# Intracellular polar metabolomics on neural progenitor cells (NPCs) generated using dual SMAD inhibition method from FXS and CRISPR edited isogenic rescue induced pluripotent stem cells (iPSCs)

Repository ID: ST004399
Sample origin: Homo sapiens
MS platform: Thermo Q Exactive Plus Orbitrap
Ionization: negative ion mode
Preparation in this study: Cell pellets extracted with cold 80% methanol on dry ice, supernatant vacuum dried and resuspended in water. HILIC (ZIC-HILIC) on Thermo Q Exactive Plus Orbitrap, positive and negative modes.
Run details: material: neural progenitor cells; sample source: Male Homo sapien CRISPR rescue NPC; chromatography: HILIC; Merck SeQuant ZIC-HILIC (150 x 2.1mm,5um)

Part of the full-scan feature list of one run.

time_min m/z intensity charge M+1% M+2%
5.58 133.051 7.1e5 - - -
5.58 90.026 7.1e5 - - -
5.61 713.290 3.8e5 - - -
5.61 97.181 1.7e5 - - -
5.61 267.073 1.8e5 - - -
5.63 448.180 4.1e5 - - -
5.63 93.970 3.1e5 - - -
5.63 383.113 1.9e5 - - -
5.63 81.950 1.6e5 - - -
5.65 147.067 9.1e5 - - -
5.65 75.007 9.0e5 - - -
5.65 137.035 7.5e5 - - -
5.65 146.071 6.3e5 - - -
5.65 114.018 5.3e5 - - -
5.65 237.053 5.1e5 - - -
5.65 86.023 5.1e5 - - -
5.65 225.089 4.1e5 - - -
5.65 253.086 3.8e5 - - -
5.65 165.077 3.7e5 - - -
5.65 96.008 3.4e5 - - -
5.65 241.085 1.9e5 - - -
5.65 136.005 1.1e5 - - -
5.68 96.976 7.1e5 - - -
5.68 299.092 2.2e5 - - -
5.68 237.130 5.5e5 - - -
5.68 471.177 1.2e5 - - -
5.68 434.172 1.2e5 - - -
5.70 237.057 6.7e5 - - -
5.70 91.029 4.8e5 - - -
5.70 237.041 1.7e5 - - -
5.70 277.071 1.4e5 - - -
5.71 260.077 1.5e5 - - -
5.71 297.244 1.3e5 - - -
5.73 189.003 1.9e5 - - -
5.73 212.074 1.6e5 - - -
5.75 123.055 8.1e5 - - -
5.75 150.066 8.1e5 - - -
5.75 94.003 4.4e5 - - -
5.75 177.077 3.8e5 - - -
5.75 196.062 2.7e5 - - -
5.75 97.039 2.5e5 - - -
5.75 96.055 2.5e5 - - -
5.75 212.094 2.4e5 - - -
5.75 149.035 1.9e5 - - -
5.75 224.094 1.4e5 - - -
5.75 140.045 1.1e5 - - -
5.77 133.051 9.0e5 - - -
5.77 136.051 8.2e5 - - -
5.77 105.045 8.1e5 - - -
5.77 124.050 6.4e5 - - -
5.77 172.062 5.1e5 - - -
5.77 162.066 5.0e5 - - -
5.77 149.046 4.8e5 - - -
5.77 144.056 4.8e5 - - -
5.77 189.077 4.6e5 - - -
5.77 202.073 4.0e5 - - -
5.77 187.062 3.9e5 - - -
5.77 146.035 3.7e5 - - -
5.77 236.972 3.2e5 - - -
5.77 173.082 3.1e5 - - -
5.77 76.003 3.0e5 - - -
5.77 133.040 2.8e5 - - -
5.77 184.062 2.7e5 - - -
5.77 119.060 2.6e5 - - -
5.77 116.024 2.5e5 - - -
5.77 161.082 2.4e5 - - -
5.77 150.030 2.2e5 - - -
5.77 200.094 2.2e5 - - -
5.77 160.062 2.0e5 - - -
5.77 191.093 1.9e5 - - -
5.77 134.071 1.8e5 - - -
5.77 193.072 1.7e5 - - -
5.77 238.107 1.6e5 - - -
5.77 166.061 1.6e5 - - -
5.77 110.043 1.5e5 - - -
5.77 147.030 1.5e5 - - -
5.77 169.051 1.5e5 - - -
5.77 115.014 1.5e5 - - -
5.77 176.057 1.4e5 - - -
5.77 178.061 1.4e5 - - -
5.77 137.046 1.3e5 - - -
5.77 176.046 1.2e5 - - -
5.77 141.066 1.1e5 - - -
5.77 172.070 9.9e4 - - -
5.77 162.030 9.6e4 - - -
5.77 241.217 8.4e4 - - -
5.78 237.062 2.6e5 - - -
5.78 516.223 1.3e5 - - -
5.80 113.023 6.6e5 - - -
5.80 135.019 1.4e5 - - -
5.80 188.093 1.2e5 - - -
5.80 226.110 9.7e4 - - -
5.80 257.115 7.9e4 - - -
5.80 427.103 3.8e5 1 22 -
5.80 411.108 2.9e5 1 20 -
5.80 411.156 8.1e4 - - -
5.80 449.183 7.8e4 - - -
5.82 203.082 8.8e5 - - -
5.82 425.172 2.1e5 1 23 -
5.82 166.017 8.6e4 - - -
5.82 237.134 8.1e4 - - -
5.82 579.208 4.5e5 1 26 -
5.84 513.147 4.8e5 - - -
5.84 302.052 1.4e5 - - -
5.84 237.211 1.3e5 - - -
5.84 171.102 1.2e5 - - -
5.84 221.060 9.9e4 - - -
5.84 137.071 8.2e4 - - -
5.85 498.176 3.7e5 - - -
5.85 437.171 2.7e5 1 18 -
5.85 428.134 9.7e4 - - -
5.85 549.014 8.1e4 - - -
5.85 515.143 8.1e4 - - -
5.87 96.976 8.5e5 - - -
5.87 126.019 7.7e5 1 7 -
5.87 133.051 5.4e5 - - -
5.87 187.072 5.0e5 - - -
5.87 441.166 2.2e5 1 23 -
5.87 142.040 1.4e5 - - -
5.87 155.035 1.3e5 - - -
5.87 158.035 1.3e5 - - -
5.87 122.071 9.0e4 - - -
5.87 266.116 8.3e4 - - -
5.87 264.100 8.2e4 - - -
5.87 504.189 8.1e4 - - -
5.87 237.064 8.1e4 - - -
5.87 315.069 8.0e4 - - -
5.87 123.030 7.7e4 - - -
5.87 330.167 9.8e4 - - -
5.89 384.145 2.1e5 1 19 -
5.89 101.060 2.0e5 - - -
5.89 336.057 8.3e4 - - -
5.89 143.070 7.9e4 - - -
5.91 199.072 6.0e5 - - -
5.91 419.043 8.7e4 1 27 -
5.91 302.001 8.5e4 - - -
5.94 129.018 6.5e5 - - -
5.94 176.001 2.5e5 - - -
5.94 70.028 2.0e5 - - -
5.94 173.056 1.6e5 - - -
5.94 155.082 1.4e5 - - -
5.94 338.073 7.3e5 1 14 -
5.96 133.051 6.8e5 - - -
5.96 104.034 5.6e5 - - -
5.96 138.066 3.4e5 - - -
5.96 146.039 1.9e5 - - -
5.96 76.003 1.7e5 - - -
5.96 146.053 1.6e5 - - -
5.96 146.050 1.4e5 - - -
5.96 104.024 1.1e5 - - -
5.96 176.082 1.0e5 - - -
5.96 115.014 9.9e4 - - -
5.96 180.077 9.1e4 - - -
5.96 177.041 8.9e4 - - -
5.96 72.044 8.8e4 - - -
5.96 94.040 8.4e4 - - -
5.96 103.002 8.3e4 - - -
5.96 137.046 7.7e4 - - -
5.97 567.012 1.7e5 1 30 24
5.99 84.044 5.1e5 - - -
5.99 84.019 7.6e4 - - -
5.99 320.062 3.2e5 1 17 -
5.99 458.182 1.2e5 - - -
6.01 189.040 3.4e5 - - -
6.01 139.039 8.5e4 - - -
6.03 406.127 2.4e5 1 14 -
6.03 136.039 7.6e4 - - -
6.04 320.011 5.0e5 - - -
6.04 315.081 1.1e5 - - -
6.06 397.989 4.6e5 1 18 10
6.06 203.067 3.4e5 - - -
6.06 204.089 1.1e5 - - -
6.06 174.022 1.0e5 - - -
6.06 167.034 8.7e4 - - -
6.08 133.051 6.2e5 - - -
6.08 120.019 1.4e5 - - -
6.08 115.029 7.9e4 - - -
6.10 242.078 4.7e5 1 8 -
6.10 146.051 1.1e5 - - -
6.10 185.111 1.0e5 - - -
6.10 126.055 9.7e4 - - -
6.10 96.044 9.2e4 - - -
6.10 102.018 8.4e4 - - -
6.13 94.976 1.6e5 - - -
6.13 103.002 8.7e4 - - -
6.13 138.055 7.5e4 - - -
6.15 79.956 1.9e5 - - -
6.15 155.035 1.6e5 - - -
6.15 155.045 1.5e5 - - -
6.15 108.032 8.0e4 - - -
6.18 133.051 6.4e5 - - -
6.18 161.008 1.3e5 - - -
6.18 153.030 1.2e5 - - -
6.18 147.055 8.2e4 - - -
6.18 74.992 7.8e4 - - -
6.20 108.995 5.3e5 - - -
6.20 148.062 1.6e5 - - -
6.20 204.088 1.4e5 - - -
6.20 151.061 1.1e5 - - -
6.20 98.035 1.0e5 - - -
6.20 79.029 8.9e4 - - -
6.20 201.089 8.3e4 - - -
6.20 84.019 8.0e4 - - -
6.20 165.066 8.0e4 - - -
6.20 195.905 7.8e4 - - -
6.20 122.071 7.7e4 - - -
6.20 252.088 7.5e4 - - -
6.22 96.976 8.4e5 - - -
6.22 243.062 5.5e5 1 14 -
6.22 194.905 4.0e5 - - -
6.22 157.025 3.9e5 - - -
6.22 113.034 3.4e5 - - -
6.22 127.075 1.1e5 - - -
6.22 188.093 1.1e5 - - -
6.22 360.939 8.6e4 - - -
6.25 109.028 1.2e5 - - -
6.25 127.039 1.1e5 - - -
6.27 135.029 1.4e5 - - -
6.27 233.078 9.3e4 - - -
6.27 336.899 7.5e4 1 19 -
6.30 292.892 8.7e5 - - -
6.30 106.980 6.4e5 - - -
6.30 192.033 5.8e5 - - -
6.30 116.927 3.5e5 - - -
6.30 79.956 2.1e5 - - -
6.30 311.902 1.3e5 - - -
6.30 210.931 1.2e5 - - -
6.30 140.034 9.7e4 - - -
6.32 145.013 2.6e5 - - -
6.32 150.041 1.1e5 - - -
6.32 137.986 1.0e5 - - -
6.32 384.061 8.6e4 - - -
6.34 133.051 3.5e5 - - -
6.34 135.970 2.7e5 - - -
6.34 365.999 1.5e5 1 12 -
6.34 168.049 9.2e4 - - -
6.34 143.070 8.4e4 - - -
6.34 193.090 8.4e4 - - -
6.35 256.059 9.2e4 - - -
6.37 135.030 1.1e5 - - -
6.39 137.939 1.2e5 - - -
6.42 96.976 8.0e5 - - -
6.42 173.056 1.8e5 - - -
6.42 187.108 7.7e4 - - -
6.44 152.995 5.5e5 - - -
6.44 293.891 2.0e5 - - -
6.44 370.869 1.6e5 - - -
6.44 255.133 9.8e4 - - -
6.44 288.909 9.4e4 - - -
6.44 181.071 7.7e4 - - -
6.46 310.902 5.4e5 - - -
6.46 286.912 1.8e5 - - -
6.46 254.015 1.8e5 - - -
6.46 166.050 8.9e4 - - -
6.49 290.037 3.2e5 - - -
6.49 94.991 1.4e5 - - -
6.49 154.086 1.1e5 - - -
6.49 138.019 9.3e4 - - -
6.49 215.104 7.8e4 - - -
6.51 81.044 7.0e5 - - -
6.51 234.921 2.3e5 - - -
6.51 191.057 2.1e5 - - -
6.51 142.040 1.4e5 - - -
6.51 294.888 1.1e5 - - -
6.51 121.003 1.0e5 - - -
6.51 178.072 9.7e4 - - -
6.51 133.991 9.5e4 - - -
6.51 312.899 9.0e4 - - -
6.51 158.054 8.9e4 - - -
6.51 162.041 7.8e4 - - -
6.51 174.040 7.5e4 - - -
6.52 360.087 4.9e5 1 17 4
6.54 156.943 3.0e5 - - -
6.54 312.172 1.3e5 - - -
6.56 158.045 5.9e5 - - -
6.56 116.024 3.0e5 - - -
6.56 187.097 2.6e5 - - -
6.56 194.939 2.4e5 - - -
6.56 161.082 2.3e5 - - -
6.56 167.057 1.2e5 - - -
6.56 115.029 1.2e5 - - -
6.56 201.088 9.6e4 - - -
6.56 257.115 8.8e4 - - -
6.58 133.051 9.1e5 - - -
6.58 147.067 5.9e5 - - -
6.58 175.062 5.9e5 - - -
6.58 282.085 5.5e5 1 11 -
6.58 111.008 5.2e5 - - -
6.58 160.051 3.4e5 - - -
6.58 146.035 3.2e5 - - -
6.58 119.024 3.1e5 - - -
6.58 108.038 3.0e5 - - -
6.58 216.088 3.0e5 - - -
6.58 185.082 2.7e5 - - -
6.58 120.019 2.2e5 - - -
6.58 188.057 2.1e5 - - -
6.58 174.066 1.9e5 - - -
6.58 169.051 1.8e5 - - -
6.58 146.054 1.8e5 - - -
6.58 164.082 1.7e5 - - -
6.58 158.071 1.6e5 - - -
6.58 155.035 1.5e5 - - -
6.58 213.078 1.2e5 - - -
6.58 177.041 1.1e5 - - -
6.58 248.080 1.1e5 - - -
6.58 208.985 1.0e5 - - -
6.58 117.045 9.5e4 - - -
6.58 134.972 9.5e4 - - -
6.58 136.014 9.4e4 - - -
6.58 157.086 8.9e4 - - -
6.61 122.035 9.2e5 - - -
6.61 198.078 4.1e5 - - -
6.61 214.073 2.7e5 - - -
6.61 164.046 2.5e5 - - -
6.61 108.055 2.4e5 - - -
6.61 139.050 2.2e5 - - -
6.61 203.093 1.7e5 - - -
6.61 203.057 1.5e5 - - -
6.61 162.030 1.4e5 - - -
6.61 440.171 1.2e5 - - -
6.61 182.046 1.2e5 - - -
6.61 141.066 1.1e5 - - -
6.61 147.055 1.1e5 - - -
6.61 108.032 1.0e5 - - -
6.61 79.029 9.9e4 - - -
6.61 218.068 9.2e4 - - -
6.61 189.041 9.0e4 - - -
6.61 187.073 8.0e4 - - -
6.61 187.081 7.7e4 - - -
6.63 152.045 2.1e5 - - -
6.63 135.066 2.0e5 - - -
6.63 176.046 1.4e5 - - -
6.63 279.099 1.3e5 - - -
6.63 215.093 1.2e5 - - -
6.63 217.072 1.1e5 - - -
6.63 302.136 1.0e5 - - -
6.63 212.057 9.3e4 - - -
6.63 172.070 9.1e4 - - -
6.63 114.050 8.2e4 - - -
6.63 92.032 8.0e4 - - -
6.64 251.101 1.0e5 - - -
6.65 447.156 2.2e5 1 18 -
6.65 140.071 2.0e5 - - -
6.65 376.119 1.9e5 1 17 -
6.65 118.003 1.4e5 - - -
6.65 165.066 9.4e4 - - -
6.65 220.083 8.2e4 - - -
6.65 114.935 7.7e4 - - -
6.68 108.019 6.4e5 - - -
6.68 311.169 5.9e5 - - -
6.68 325.184 5.5e5 - - -
6.68 94.003 3.4e5 - - -
6.68 265.148 2.9e5 1 18 -
6.68 218.103 2.8e5 - - -
6.68 76.003 2.6e5 - - -
6.68 339.200 2.5e5 - - -
6.68 297.153 2.4e5 - - -
6.68 134.071 2.3e5 - - -
6.68 114.018 2.3e5 - - -
6.68 139.006 2.3e5 - - -
6.68 79.956 2.1e5 - - -
6.68 123.901 2.1e5 - - -
6.68 138.030 2.1e5 - - -
6.68 429.119 2.0e5 - - -
6.68 127.050 2.0e5 - - -
6.68 162.078 1.9e5 - - -
6.68 235.121 1.9e5 1 9 -
6.68 191.093 1.8e5 - - -
6.68 104.024 1.8e5 - - -
6.68 100.003 1.6e5 - - -
6.68 140.045 1.4e5 - - -
6.68 185.046 1.3e5 - - -
6.68 205.159 1.3e5 - - -
6.68 137.046 1.3e5 - - -
6.68 103.998 1.3e5 - - -
6.68 259.073 1.1e5 - - -
6.68 137.071 1.0e5 - - -
6.68 136.990 1.0e5 - - -
6.68 126.030 9.7e4 - - -
6.68 172.051 9.3e4 - - -
6.70 291.102 1.8e5 - - -
6.70 267.066 1.8e5 - - -
6.71 288.021 5.1e5 - - -
6.73 406.903 3.1e5 - - -
6.73 120.995 2.5e5 - - -
6.73 180.033 1.6e5 - - -
6.73 135.011 1.6e5 - - -
6.73 196.028 1.4e5 - - -
6.73 94.991 1.1e5 - - -
6.73 378.098 8.5e4 - - -
6.73 197.092 7.7e4 - - -
6.73 317.112 7.5e4 - - -
6.75 152.001 6.6e5 - - -
6.75 115.052 1.1e5 - - -
6.75 132.029 9.3e4 - - -
6.77 105.018 3.0e5 - - -
6.77 187.108 2.5e5 - - -
6.77 432.009 2.0e5 1 22 10
6.77 114.051 1.9e5 - - -
6.77 145.061 1.6e5 - - -
